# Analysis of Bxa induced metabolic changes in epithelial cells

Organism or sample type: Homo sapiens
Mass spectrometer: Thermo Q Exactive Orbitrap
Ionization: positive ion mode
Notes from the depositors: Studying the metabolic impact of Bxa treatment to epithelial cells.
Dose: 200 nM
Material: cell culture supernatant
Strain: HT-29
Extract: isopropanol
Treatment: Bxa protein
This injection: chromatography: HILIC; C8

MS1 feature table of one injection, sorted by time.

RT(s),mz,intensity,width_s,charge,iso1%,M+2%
447,198.185,1.4e5,3,-,-,-
447,74.096,6.6e4,2,-,-,-
447,250.178,3.4e4,5,-,-,-
448,102.128,1.8e5,2,1,6,-
448,152.071,1.2e5,2,-,-,-
448,451.216,2.0e4,2,-,-,-
448,171.084,1.3e5,4,-,-,-
448,377.080,4.1e4,2,1,13,-
448,355.098,3.5e4,2,1,9,-
448,289.090,3.1e4,2,-,-,-
448,162.076,3.1e4,6,-,-,-
448,165.113,2.6e4,4,-,-,-
448,445.068,2.4e4,2,-,-,-
448,333.116,8.4e4,2,1,15,31
448,328.161,8.3e4,2,1,17,-
448,172.094,6.1e4,5,1,6,-
448,490.286,3.1e4,2,1,21,-
448,495.242,2.5e4,3,-,-,-
449,537.027,1.8e5,3,1,21,5
449,421.106,1.4e5,2,1,18,-
449,605.015,1.0e5,2,1,18,3
449,399.124,6.6e4,2,1,18,-
449,673.002,6.4e4,3,1,23,-
449,202.180,3.3e4,3,1,16,-
449,557.081,3.0e4,2,-,-,-
449,283.127,2.2e4,3,-,-,-
449,377.142,1.5e5,2,1,14,-
449,489.094,1.4e5,2,1,20,-
449,196.170,1.4e5,6,-,-,-
449,372.187,1.3e5,2,1,14,-
449,152.071,1.2e5,3,-,-,-
449,174.124,9.0e4,1,1,10,-
449,401.052,6.1e4,3,1,18,-
449,261.145,3.8e4,3,1,16,-
449,740.989,3.4e4,3,1,29,-
449,274.201,2.6e4,3,1,28,-
449,421.169,1.2e5,2,1,15,-
449,416.213,1.1e5,2,1,16,-
449,465.132,6.7e4,2,1,15,-
449,443.150,4.9e4,2,1,17,-
449,533.120,4.7e4,2,-,-,-
450,351.128,1.3e5,2,1,14,-
450,329.146,1.3e5,2,1,14,-
450,373.110,7.1e4,2,1,18,-
450,441.097,4.1e4,2,1,17,-
450,509.085,2.6e4,2,-,-,-
450,534.313,2.3e4,2,1,27,-
450,487.177,2.2e4,2,-,-,-
450,744.076,2.0e4,2,-,-,-
450,254.111,1.7e5,3,1,10,-
450,460.239,8.5e4,2,1,20,-
450,465.195,6.6e4,2,1,18,-
450,773.937,4.8e4,2,1,15,-
450,608.101,4.3e4,2,1,25,-
450,676.088,3.0e4,2,1,27,-
451,569.975,1.7e5,7,1,11,-
451,637.963,1.2e5,3,1,13,5
451,705.950,7.1e4,3,1,14,-
451,540.113,2.6e4,2,-,-,-
451,709.036,6.6e4,5,1,19,-
451,777.023,3.5e4,6,1,22,-
451,574.065,3.2e4,5,1,23,-
451,300.030,3.1e4,6,-,-,-
451,141.066,2.5e4,2,-,-,-
451,232.129,3.0e4,3,-,-,-
452,641.049,1.0e5,5,1,19,5
452,713.665,2.6e4,3,2,48,-
452,504.266,2.1e4,2,-,-,-
452,573.061,2.0e5,5,-,-,-
452,712.122,8.8e4,4,1,22,5
452,114.055,7.6e4,1,-,-,-
452,679.671,3.0e4,4,2,48,-
452,611.684,3.0e4,2,2,48,-
452,715.710,2.4e4,3,2,128,-
452,508.160,2.2e5,4,1,16,3
452,644.135,1.9e5,4,1,21,5
452,715.208,1.6e5,3,1,20,3
452,647.221,1.1e5,3,1,21,-
452,440.173,9.8e4,4,1,15,-
452,783.195,7.5e4,3,1,25,-
452,681.214,4.8e4,3,2,46,-
452,786.281,4.6e4,2,1,24,-
452,645.678,4.4e4,3,2,40,-
452,780.109,4.0e4,5,1,32,-
452,749.201,2.8e4,3,2,73,-
452,784.738,2.4e4,3,2,65,-
452,315.127,2.3e4,7,-,-,-
452,163.047,2.1e4,5,-,-,-
453,750.744,2.7e4,3,2,59,-
453,579.233,2.4e4,4,1,23,-
453,723.258,2.1e4,3,-,-,-
453,309.162,7.3e4,4,1,14,-
453,445.137,4.9e4,4,1,17,-
453,315.091,4.1e4,3,1,14,-
453,652.185,2.2e4,4,1,23,-
453,114.055,1.9e5,2,1,5,-
453,176.029,1.7e5,3,1,4,-
453,383.078,7.0e4,3,1,12,-
453,522.139,2.8e4,2,-,-,-
453,519.053,2.7e4,3,-,-,-
454,244.017,1.2e5,3,1,7,-
454,312.005,6.2e4,3,-,-,-
454,451.066,3.5e4,3,-,-,-
454,238.088,3.4e4,4,-,-,-
454,513.124,3.1e4,4,1,15,-
454,516.210,2.5e4,4,-,-,-
454,584.197,2.5e4,4,1,27,-
454,590.126,2.2e4,3,-,-,-
454,306.075,1.5e5,4,-,-,-
454,377.149,4.3e4,4,-,-,-
454,374.063,2.5e4,4,-,-,-
454,379.992,2.4e4,3,-,-,-
454,606.344,2.2e4,3,1,30,-
454,442.051,2.6e4,4,-,-,-
455,86.096,2.1e5,9,-,-,-
455,176.066,1.1e5,5,-,-,-
455,134.117,2.3e4,3,-,-,-
455,148.097,4.0e4,5,-,-,-
455,192.061,3.4e4,3,-,-,-
456,162.076,5.6e4,9,-,-,-
456,133.105,2.9e4,17,-,-,-
456,165.113,2.8e4,5,-,-,-
456,499.905,2.7e4,6,1,36,-
456,226.958,2.1e4,7,-,-,-
456,260.186,1.5e5,3,1,14,-
457,164.930,1.3e5,3,-,-,-
457,546.354,1.0e5,4,1,30,5
457,166.086,7.8e4,17,1,12,-
457,552.403,3.0e4,3,1,36,-
457,365.106,3.0e4,6,1,18,-
457,574.385,2.2e4,3,1,31,-
457,482.406,2.0e4,8,-,-,-
457,634.877,1.5e5,5,1,10,4
457,702.864,9.9e4,5,1,15,6
457,118.123,9.0e4,4,1,7,-
457,770.851,7.3e4,4,1,15,7
457,525.375,5.5e4,3,-,-,-
457,614.341,4.5e4,3,1,33,-
457,171.185,3.1e4,10,-,-,-
457,134.060,2.6e4,7,-,-,-
457,330.301,2.2e4,9,-,-,-
457,504.868,2.2e4,4,-,-,-
458,142.948,6.3e4,5,-,-,-
458,150.058,4.3e4,16,-,-,-
458,436.880,3.2e4,4,-,-,-
458,254.899,3.2e4,5,-,-,-
458,262.180,3.1e4,9,-,-,-
458,172.094,1.8e5,5,-,-,-
458,119.090,5.3e4,3,-,-,-
458,300.905,4.7e4,5,-,-,-
458,353.117,3.7e4,9,1,22,-
458,120.081,2.8e4,15,-,-,-
458,390.875,2.0e4,4,-,-,-
458,164.930,1.2e5,2,-,-,-
458,322.887,5.3e4,4,-,-,-
458,566.455,4.3e4,3,1,32,-
458,250.178,3.5e4,6,-,-,-
458,294.155,2.7e4,10,-,-,-
458,197.173,2.5e4,9,-,-,-
458,526.850,2.1e4,4,-,-,-
458,83.060,2.1e4,6,-,-,-
458,228.196,2.0e4,11,-,-,-
458,438.379,2.0e4,7,1,24,-
459,86.096,2.2e5,5,-,-,-
459,74.096,1.1e5,7,-,-,-
459,102.128,8.3e4,8,-,-,-
459,232.918,6.9e4,5,-,-,-
459,144.982,6.7e4,7,-,-,-
459,171.149,4.2e4,9,-,-,-
459,202.078,3.0e4,43,-,-,-
459,100.112,2.3e4,7,-,-,-
459,399.251,2.2e4,9,-,-,-
459,146.980,3.3e4,6,-,-,-
459,417.969,8.6e4,2,1,10,-
459,544.338,3.8e4,3,1,27,-
459,553.944,3.3e4,2,-,-,-
459,718.838,2.4e4,2,-,-,-
459,621.931,2.3e4,2,-,-,-
460,120.102,1.5e5,3,1,5,-
460,446.888,1.4e5,2,-,-,-
460,522.356,9.7e4,3,-,-,-
460,349.981,9.6e4,2,1,7,-
460,514.876,7.8e4,2,-,-,-
460,485.956,6.0e4,2,-,-,-
460,582.863,4.0e4,2,-,-,-
460,650.850,3.2e4,2,-,-,-
460,572.370,2.0e4,3,-,-,-
460,378.901,1.6e5,2,1,6,6
460,310.913,1.1e5,2,-,-,-
460,313.999,6.1e4,2,-,-,-
460,247.129,4.5e4,3,1,9,-
460,501.930,4.0e4,2,-,-,-
460,361.060,3.1e4,2,-,-,-
460,272.186,3.0e4,3,-,-,-
460,538.387,2.4e4,3,1,35,-
460,569.918,2.3e4,1,-,-,-
460,383.042,2.3e4,2,-,-,-
460,248.891,2.2e4,2,-,-,-
460,316.879,2.2e4,2,-,-,-
460,174.938,1.5e5,2,-,-,-
